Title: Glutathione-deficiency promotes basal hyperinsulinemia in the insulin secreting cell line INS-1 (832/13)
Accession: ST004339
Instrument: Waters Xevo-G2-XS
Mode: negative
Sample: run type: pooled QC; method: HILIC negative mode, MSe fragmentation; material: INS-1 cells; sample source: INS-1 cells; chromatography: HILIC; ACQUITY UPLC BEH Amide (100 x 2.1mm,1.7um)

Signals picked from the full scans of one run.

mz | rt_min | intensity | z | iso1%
326.188 | 0.47 | 1.0e7 | - | -
298.155 | 0.47 | 7.1e6 | - | -
311.345 | 0.47 | 4.1e6 | - | -
297.325 | 0.47 | 2.3e6 | - | -
299.153 | 0.47 | 2.1e6 | - | -
485.281 | 0.47 | 3.4e5 | - | -
311.169 | 0.48 | 1.0e7 | 1 | 22
297.153 | 0.48 | 8.6e6 | - | -
915.602 | 0.48 | 3.3e6 | - | -
203.001 | 0.48 | 3.9e5 | - | -
183.010 | 0.48 | 1.9e5 | - | -
1149.695 | 0.48 | 8.5e4 | - | -
321.175 | 0.50 | 1.5e7 | 1 | 15
655.423 | 0.50 | 4.5e6 | 1 | 33
485.067 | 0.50 | 1.6e6 | - | -
233.153 | 0.50 | 5.1e5 | - | -
273.127 | 0.50 | 3.3e5 | - | -
873.515 | 0.50 | 3.1e5 | 1 | 50
165.040 | 0.50 | 2.6e5 | - | -
303.200 | 0.50 | 2.6e5 | - | -
149.009 | 0.50 | 1.7e5 | - | -
677.406 | 0.50 | 1.3e5 | - | -
205.159 | 0.50 | 1.3e5 | - | -
335.188 | 0.50 | 9.6e4 | - | -
709.430 | 0.50 | 9.4e4 | - | -
329.046 | 0.52 | 1.2e7 | 1 | 16
388.156 | 0.52 | 7.3e6 | - | -
223.026 | 0.52 | 1.9e6 | - | -
653.406 | 0.52 | 1.5e6 | 1 | 33
221.153 | 0.52 | 4.4e5 | - | -
309.039 | 0.52 | 4.3e5 | - | -
727.442 | 0.52 | 3.3e5 | - | -
82.953 | 0.52 | 1.8e5 | - | -
725.429 | 0.52 | 1.6e5 | - | -
404.148 | 0.52 | 1.4e5 | - | -
395.244 | 0.52 | 1.4e5 | - | -
373.044 | 0.52 | 1.1e5 | - | -
299.025 | 0.52 | 8.9e4 | - | -
284.267 | 0.55 | 6.5e6 | - | -
256.237 | 0.55 | 6.1e6 | - | -
341.179 | 0.55 | 5.9e5 | 1 | 16
275.168 | 0.55 | 2.4e5 | - | -
367.358 | 0.55 | 2.0e5 | - | -
355.193 | 0.55 | 1.1e5 | 1 | 20
311.296 | 0.55 | 1.0e5 | - | -
255.232 | 0.56 | 1.3e7 | - | -
195.137 | 0.56 | 8.5e5 | - | -
615.351 | 0.56 | 6.2e5 | - | -
227.201 | 0.56 | 4.1e5 | - | -
457.248 | 0.56 | 1.1e5 | - | -
211.096 | 0.56 | 9.5e4 | - | -
299.259 | 0.58 | 3.4e6 | - | -
207.011 | 0.58 | 6.6e5 | - | -
613.336 | 0.58 | 3.9e5 | 1 | 34
332.170 | 0.58 | 1.9e5 | - | -
339.326 | 0.58 | 8.4e4 | - | -
499.309 | 0.58 | 8.2e4 | - | -
466.300 | 0.58 | 7.8e4 | - | -
819.522 | 0.60 | 3.4e7 | 1 | 78
865.507 | 0.60 | 2.4e7 | - | -
821.534 | 0.60 | 2.2e7 | 1 | 43
841.505 | 0.60 | 2.0e7 | - | -
843.518 | 0.60 | 1.9e7 | - | -
817.508 | 0.60 | 1.8e7 | 1 | 54
845.535 | 0.60 | 8.9e6 | 1 | 33
839.489 | 0.60 | 5.9e5 | - | -
833.533 | 0.60 | 5.0e5 | - | -
808.525 | 0.60 | 2.3e5 | - | -
331.263 | 0.60 | 9.5e4 | - | -
873.563 | 0.60 | 9.2e4 | - | -
795.522 | 0.61 | 2.0e7 | 1 | 55
745.505 | 0.61 | 1.7e7 | 1 | 41
793.505 | 0.61 | 1.5e7 | - | -
797.533 | 0.61 | 1.2e7 | - | -
791.490 | 0.61 | 1.1e7 | 1 | 40
743.488 | 0.61 | 7.4e6 | 1 | 34
717.474 | 0.61 | 1.6e6 | 1 | 32
742.475 | 0.61 | 5.7e5 | - | -
760.520 | 0.61 | 5.0e5 | 1 | 25
731.489 | 0.61 | 4.2e5 | 1 | 36
715.453 | 0.61 | 3.0e5 | 1 | 34
758.509 | 0.61 | 2.4e5 | - | -
739.454 | 0.61 | 1.8e5 | 1 | 39
283.570 | 0.61 | 1.8e5 | - | -
786.533 | 0.61 | 1.1e5 | - | -
763.459 | 0.61 | 1.1e5 | - | -
305.246 | 0.61 | 9.6e4 | 1 | 20
729.471 | 0.61 | 9.1e4 | 1 | 41
329.246 | 0.61 | 8.7e4 | 1 | 21
283.263 | 0.63 | 8.9e6 | - | -
256.233 | 0.63 | 1.1e6 | 1 | 28
303.232 | 0.63 | 5.2e5 | 1 | 17
327.231 | 0.63 | 3.4e5 | 1 | 21
339.196 | 0.63 | 1.4e5 | - | -
228.202 | 0.63 | 8.8e4 | - | -
281.247 | 0.65 | 3.1e6 | 1 | 11
279.231 | 0.65 | 1.8e6 | 1 | 15
284.436 | 0.65 | 1.1e5 | - | -
253.217 | 0.67 | 9.9e5 | 1 | 13
277.216 | 0.67 | 2.8e5 | 1 | 17
533.453 | 0.67 | 2.4e5 | - | -
561.484 | 0.67 | 1.1e5 | 1 | 34
171.012 | 0.67 | 9.4e4 | - | -
323.219 | 0.67 | 8.8e4 | 1 | 17
227.201 | 0.68 | 3.1e6 | - | -
241.216 | 0.68 | 3.7e5 | - | -
804.530 | 0.68 | 3.1e5 | - | -
776.499 | 0.70 | 5.3e6 | 1 | 34
199.168 | 0.70 | 1.3e6 | 1 | 10
297.243 | 0.70 | 6.3e5 | 1 | 15
321.210 | 0.70 | 1.6e5 | - | -
213.184 | 0.70 | 1.5e5 | - | -
661.518 | 0.70 | 9.5e4 | 1 | 42
675.536 | 0.70 | 8.3e4 | 1 | 42
143.107 | 0.72 | 6.0e6 | - | -
769.502 | 0.72 | 4.8e6 | 1 | 43
798.535 | 0.72 | 7.4e5 | - | -
171.137 | 0.72 | 7.1e5 | - | -
299.259 | 0.72 | 6.6e5 | 1 | 15
157.122 | 0.72 | 4.8e5 | - | -
269.212 | 0.72 | 3.1e5 | - | -
419.254 | 0.72 | 2.8e5 | - | -
295.227 | 0.72 | 1.5e5 | 1 | 16
313.238 | 0.72 | 9.4e4 | - | -
748.524 | 0.73 | 6.3e6 | - | -
719.484 | 0.73 | 2.1e6 | 1 | 33
293.177 | 0.73 | 1.3e6 | 1 | 14
221.153 | 0.73 | 9.0e5 | - | -
248.079 | 0.73 | 7.3e5 | 2 | 23
733.501 | 0.73 | 1.9e5 | - | -
555.280 | 0.73 | 1.7e5 | - | -
255.088 | 0.73 | 1.5e5 | - | -
691.454 | 0.73 | 1.0e5 | 1 | 38
315.253 | 0.73 | 9.9e4 | - | -
693.465 | 0.73 | 8.3e4 | 1 | 39
746.513 | 0.75 | 9.6e6 | 1 | 57
774.537 | 0.75 | 4.7e6 | 1 | 32
792.553 | 0.75 | 3.2e6 | - | -
750.536 | 0.75 | 2.2e6 | 1 | 27
852.575 | 0.75 | 2.0e6 | 1 | 43
866.592 | 0.75 | 1.8e6 | 1 | 41
854.591 | 0.75 | 1.2e6 | 1 | 35
794.566 | 0.75 | 1.1e6 | - | -
868.607 | 0.75 | 1.0e6 | 1 | 38
850.562 | 0.75 | 8.1e5 | 1 | 43
864.576 | 0.75 | 7.2e5 | - | -
800.551 | 0.75 | 6.2e5 | 1 | 44
748.804 | 0.75 | 4.9e5 | - | -
878.592 | 0.75 | 4.5e5 | 1 | 45
892.607 | 0.75 | 4.1e5 | 1 | 40
876.579 | 0.75 | 3.3e5 | 1 | 48
746.788 | 0.75 | 3.2e5 | - | -
890.589 | 0.75 | 3.0e5 | 1 | 49
880.606 | 0.75 | 2.5e5 | 1 | 44
734.505 | 0.75 | 2.0e5 | 1 | 53
780.551 | 0.75 | 2.0e5 | - | -
894.618 | 0.75 | 1.9e5 | - | -
839.559 | 0.75 | 1.7e5 | - | -
758.511 | 0.75 | 1.4e5 | - | -
928.701 | 0.75 | 8.0e4 | - | -
788.527 | 0.77 | 8.3e6 | 1 | 41
790.543 | 0.77 | 7.0e6 | 1 | 33
764.523 | 0.77 | 6.9e6 | 1 | 36
722.510 | 0.77 | 6.0e6 | 1 | 35
766.535 | 0.77 | 5.9e6 | 1 | 34
762.509 | 0.77 | 5.5e6 | 1 | 38
826.560 | 0.77 | 2.5e6 | 1 | 39
840.577 | 0.77 | 2.4e6 | 1 | 40
738.507 | 0.77 | 1.7e6 | 1 | 37
816.571 | 0.77 | 1.6e6 | 1 | 41
818.585 | 0.77 | 1.3e6 | - | -
830.592 | 0.77 | 9.3e5 | 1 | 41
736.494 | 0.77 | 8.3e5 | 1 | 40
844.605 | 0.77 | 7.9e5 | - | -
770.570 | 0.77 | 6.9e5 | - | -
787.510 | 0.77 | 3.8e5 | - | -
824.550 | 0.77 | 3.0e5 | 1 | 43
812.533 | 0.77 | 2.2e5 | - | -
851.564 | 0.77 | 2.0e5 | - | -
725.521 | 0.77 | 1.6e5 | - | -
764.801 | 0.77 | 1.3e5 | - | -
756.555 | 0.77 | 1.1e5 | 1 | 43
699.495 | 0.77 | 8.5e4 | - | -
697.480 | 0.77 | 8.3e4 | - | -
671.466 | 0.77 | 8.2e4 | 1 | 52
700.497 | 0.77 | 7.6e4 | 1 | 35
802.560 | 0.79 | 1.6e6 | 1 | 37
742.539 | 0.79 | 1.3e6 | 1 | 37
744.552 | 0.79 | 9.5e5 | 1 | 30
730.538 | 0.79 | 1.2e5 | - | -
728.526 | 0.79 | 8.0e4 | 1 | 42
762.787 | 0.79 | 7.8e4 | - | -
804.574 | 0.80 | 1.3e6 | 1 | 33
714.512 | 0.84 | 3.8e5 | - | -
819.519 | 0.85 | 1.0e6 | - | -
821.536 | 0.85 | 2.8e5 | - | -
796.524 | 0.87 | 1.4e5 | - | -
157.122 | 0.89 | 3.0e5 | - | -
797.534 | 0.89 | 1.8e5 | - | -
143.107 | 0.96 | 3.9e6 | 1 | 6
874.656 | 0.96 | 4.6e5 | 1 | 40
902.686 | 0.96 | 2.7e5 | 1 | 39
900.669 | 0.96 | 2.7e5 | 1 | 43
924.670 | 0.96 | 2.3e5 | 1 | 44
950.689 | 0.96 | 1.6e5 | 1 | 45
928.702 | 0.96 | 1.2e5 | 1 | 46
309.205 | 0.96 | 1.0e5 | - | -
952.700 | 0.96 | 1.0e5 | 1 | 42
717.526 | 0.97 | 4.1e5 | - | -
236.107 | 1.03 | 7.0e5 | - | -
555.272 | 1.03 | 2.4e5 | - | -
823.566 | 1.04 | 9.2e4 | - | -
293.176 | 1.09 | 1.8e5 | 1 | 15
80.916 | 1.11 | 2.0e5 | - | -
78.917 | 1.11 | 1.5e5 | - | -
688.493 | 1.12 | 1.6e5 | - | -
345.154 | 1.19 | 1.2e5 | 1 | 15
134.046 | 1.24 | 8.4e5 | 1 | 4
171.103 | 1.24 | 7.9e4 | 1 | 9
296.083 | 1.26 | 2.2e5 | 1 | 11
342.087 | 1.26 | 1.5e5 | 1 | 13
864.576 | 1.28 | 2.9e5 | - | -
122.974 | 1.30 | 1.4e5 | 1 | 3
866.592 | 1.33 | 7.4e5 | 1 | 40
868.607 | 1.33 | 4.5e5 | - | -
865.580 | 1.33 | 1.3e5 | - | -
851.568 | 1.33 | 1.3e5 | - | -
840.577 | 1.35 | 1.1e6 | - | -
841.580 | 1.40 | 4.6e5 | - | -
166.051 | 1.45 | 3.0e5 | 1 | 7
555.272 | 1.53 | 2.4e5 | - | -
747.516 | 1.56 | 7.8e5 | - | -
134.046 | 1.62 | 5.3e5 | 1 | 5
283.263 | 1.62 | 2.0e5 | - | -
764.525 | 1.63 | 2.4e6 | - | -
743.541 | 1.70 | 3.7e5 | - | -
242.174 | 1.74 | 2.9e5 | 1 | 11
790.552 | 1.75 | 3.1e6 | - | -
804.574 | 1.79 | 1.1e6 | - | -
777.549 | 1.79 | 6.4e5 | - | -
716.522 | 1.80 | 2.0e6 | 1 | 29
791.555 | 1.80 | 1.2e6 | - | -
744.552 | 1.80 | 9.7e5 | 1 | 33
714.506 | 1.80 | 4.4e5 | 1 | 34
790.837 | 1.82 | 9.9e4 | 1 | 3
688.492 | 1.87 | 2.5e5 | 1 | 33
690.504 | 1.89 | 9.6e4 | 1 | 30
555.271 | 2.03 | 2.1e5 | 1 | 22
799.557 | 2.04 | 9.4e4 | - | -
510.289 | 2.09 | 1.2e5 | - | -
242.174 | 2.12 | 9.4e4 | - | -
509.286 | 2.14 | 6.4e5 | - | -
507.271 | 2.14 | 1.3e5 | 1 | 22
483.271 | 2.18 | 1.4e5 | 1 | 21
772.532 | 2.21 | 1.0e6 | 1 | 44
774.541 | 2.21 | 7.0e5 | 1 | 36
892.607 | 2.21 | 4.8e5 | 1 | 40
878.592 | 2.21 | 3.3e5 | 1 | 38
890.592 | 2.21 | 3.0e5 | 1 | 47
820.585 | 2.21 | 2.9e5 | 1 | 31
876.579 | 2.21 | 2.2e5 | 1 | 45
880.608 | 2.21 | 1.9e5 | 1 | 35
481.255 | 2.21 | 1.1e5 | 1 | 21
748.529 | 2.23 | 2.3e6 | 1 | 41
746.514 | 2.23 | 1.8e6 | 1 | 45
866.592 | 2.23 | 1.7e6 | 1 | 43
792.555 | 2.23 | 1.6e6 | 1 | 39
868.607 | 2.23 | 1.3e6 | 1 | 37
852.575 | 2.23 | 1.2e6 | 1 | 39
794.569 | 2.23 | 1.1e6 | 1 | 34
864.575 | 2.23 | 9.5e5 | 1 | 42
854.591 | 2.23 | 9.2e5 | 1 | 35
850.563 | 2.23 | 6.0e5 | 1 | 41
748.804 | 2.23 | 8.6e4 | - | -
840.577 | 2.24 | 3.3e6 | 1 | 43
722.510 | 2.24 | 2.4e6 | 1 | 35
826.561 | 2.24 | 2.3e6 | 1 | 36
838.560 | 2.24 | 2.8e5 | 1 | 40
721.487 | 2.24 | 1.8e5 | - | -
824.550 | 2.24 | 1.7e5 | 1 | 42
720.494 | 2.24 | 1.6e5 | - | -
780.555 | 2.24 | 1.2e5 | 1 | 41
788.527 | 2.26 | 2.4e6 | 1 | 41
844.606 | 2.26 | 1.9e6 | 1 | 39
830.591 | 2.26 | 1.4e6 | 1 | 35
770.570 | 2.26 | 1.3e6 | 1 | 37
786.511 | 2.26 | 2.0e5 | 1 | 38
766.818 | 2.26 | 1.4e5 | 1 | 9
812.544 | 2.26 | 1.1e5 | 1 | 40
766.539 | 2.28 | 3.8e6 | 1 | 39
764.523 | 2.28 | 3.2e6 | 1 | 41
816.575 | 2.28 | 2.1e6 | 1 | 42
802.560 | 2.28 | 1.3e6 | 1 | 37
814.558 | 2.28 | 2.2e5 | 1 | 35
800.548 | 2.28 | 1.3e5 | 1 | 47
756.553 | 2.28 | 1.2e5 | 1 | 37
764.801 | 2.28 | 1.2e5 | - | -
697.481 | 2.28 | 8.3e4 | - | -
818.587 | 2.30 | 2.9e6 | 1 | 41
762.511 | 2.30 | 2.5e6 | 1 | 42
804.574 | 2.30 | 2.0e6 | 1 | 34
744.553 | 2.30 | 2.0e6 | 1 | 37
742.541 | 2.30 | 1.5e6 | 1 | 35
738.507 | 2.30 | 1.5e6 | 1 | 34
736.493 | 2.30 | 4.6e5 | 1 | 35
760.496 | 2.30 | 3.4e5 | 1 | 35
699.497 | 2.30 | 1.4e5 | - | -
728.525 | 2.30 | 9.5e4 | 1 | 37
758.568 | 2.30 | 8.4e4 | 1 | 35
716.522 | 2.31 | 2.9e6 | 1 | 30
776.544 | 2.31 | 2.4e6 | 1 | 34
730.539 | 2.31 | 2.4e5 | 1 | 32
671.466 | 2.31 | 1.7e5 | 1 | 48
700.496 | 2.31 | 1.2e5 | 1 | 33
716.793 | 2.31 | 1.1e5 | - | -
714.507 | 2.33 | 3.9e5 | 1 | 33
688.491 | 2.33 | 3.0e5 | 1 | 32
702.506 | 2.33 | 8.9e4 | 1 | 34
645.449 | 2.33 | 8.8e4 | 1 | 30
690.504 | 2.35 | 1.8e5 | 1 | 31
118.039 | 2.40 | 2.7e5 | - | -
528.271 | 2.40 | 9.1e4 | 1 | 25
94.979 | 2.42 | 9.6e4 | - | -
212.074 | 2.43 | 1.0e6 | 1 | 9
134.046 | 2.50 | 2.7e6 | 1 | 5
555.271 | 2.53 | 1.9e5 | - | -
243.061 | 2.55 | 1.1e5 | 1 | 10
759.565 | 2.58 | 8.7e4 | 1 | 38
248.079 | 2.60 | 7.8e4 | 2 | 24
713.560 | 2.60 | 7.7e4 | 1 | 36
687.542 | 2.62 | 1.5e5 | 1 | 30
766.529 | 2.62 | 8.1e4 | - | -
685.530 | 2.63 | 4.4e5 | 1 | 33
735.522 | 2.63 | 3.8e5 | 1 | 35
492.346 | 2.63 | 1.4e5 | 1 | 21
794.548 | 2.63 | 8.0e4 | 1 | 36
313.095 | 2.65 | 8.2e4 | - | -
302.067 | 2.67 | 1.1e6 | 1 | 9
312.099 | 2.67 | 5.3e5 | - | -
311.097 | 2.67 | 2.8e5 | - | -
314.095 | 2.67 | 1.4e5 | - | -
555.272 | 2.67 | 9.9e4 | - | -
910.582 | 2.69 | 9.1e4 | 1 | 44
509.289 | 2.70 | 3.6e5 | 1 | 20
950.578 | 2.72 | 1.0e5 | 1 | 48
952.592 | 2.72 | 9.9e4 | 1 | 45
884.566 | 2.72 | 8.4e4 | - | -
926.576 | 2.74 | 1.6e5 | 1 | 43
928.594 | 2.74 | 1.4e5 | 1 | 45
924.563 | 2.75 | 1.3e5 | 1 | 46
483.272 | 2.75 | 9.4e4 | - | -
464.313 | 2.77 | 2.2e5 | 1 | 19
462.297 | 2.81 | 2.3e5 | 1 | 19
602.300 | 2.81 | 1.6e5 | 1 | 26
552.309 | 2.81 | 1.3e5 | 1 | 24
604.308 | 2.81 | 1.2e5 | 1 | 25
685.530 | 2.81 | 1.0e5 | 1 | 35
735.522 | 2.81 | 9.1e4 | 1 | 39
900.561 | 2.81 | 7.7e4 | 1 | 46
578.301 | 2.82 | 7.1e5 | 1 | 23
528.308 | 2.82 | 7.0e5 | 1 | 21
558.327 | 2.84 | 2.1e6 | 1 | 19
508.339 | 2.84 | 1.2e6 | 1 | 20
436.281 | 2.84 | 5.9e5 | 1 | 17
556.315 | 2.86 | 2.3e6 | 1 | 19
506.324 | 2.86 | 1.8e6 | 1 | 18
893.555 | 2.86 | 1.1e5 | 1 | 49
556.555 | 2.86 | 8.3e4 | - | -
832.513 | 2.87 | 9.2e4 | - | -
162.042 | 2.89 | 1.6e6 | 1 | 5
834.527 | 2.89 | 1.3e6 | 1 | 42
836.544 | 2.89 | 5.3e5 | 1 | 33
504.308 | 2.89 | 4.2e5 | 1 | 19
555.306 | 2.89 | 1.0e5 | - | -
119.035 | 2.89 | 9.8e4 | 1 | 5
895.569 | 2.89 | 9.4e4 | 1 | 43
530.301 | 2.91 | 2.4e6 | 1 | 19
480.308 | 2.91 | 2.0e6 | 1 | 18
528.297 | 2.91 | 4.8e5 | 1 | 19
907.534 | 2.91 | 3.5e5 | 1 | 47
869.552 | 2.91 | 2.8e5 | 1 | 41
810.528 | 2.91 | 2.0e5 | 1 | 40
867.540 | 2.91 | 1.6e5 | 1 | 46
530.532 | 2.91 | 9.9e4 | - | -
808.511 | 2.91 | 9.3e4 | 1 | 38
480.529 | 2.91 | 8.2e4 | - | -
883.535 | 2.93 | 6.1e6 | 1 | 58
524.278 | 2.93 | 7.4e5 | 1 | 21
909.552 | 2.93 | 6.6e5 | 1 | 44
883.838 | 2.93 | 3.5e5 | 1 | 11
911.566 | 2.93 | 3.0e5 | 1 | 33
884.085 | 2.93 | 1.1e5 | 1 | 29
885.549 | 2.94 | 5.8e6 | 1 | 48
885.848 | 2.94 | 2.8e5 | 1 | 7
500.279 | 2.96 | 1.2e6 | 1 | 18
881.520 | 2.96 | 1.1e6 | 1 | 46
578.302 | 2.96 | 1.5e5 | 1 | 26
857.521 | 2.98 | 4.1e6 | 1 | 40
478.293 | 2.98 | 6.3e5 | 1 | 18
508.339 | 2.98 | 2.5e5 | 1 | 19
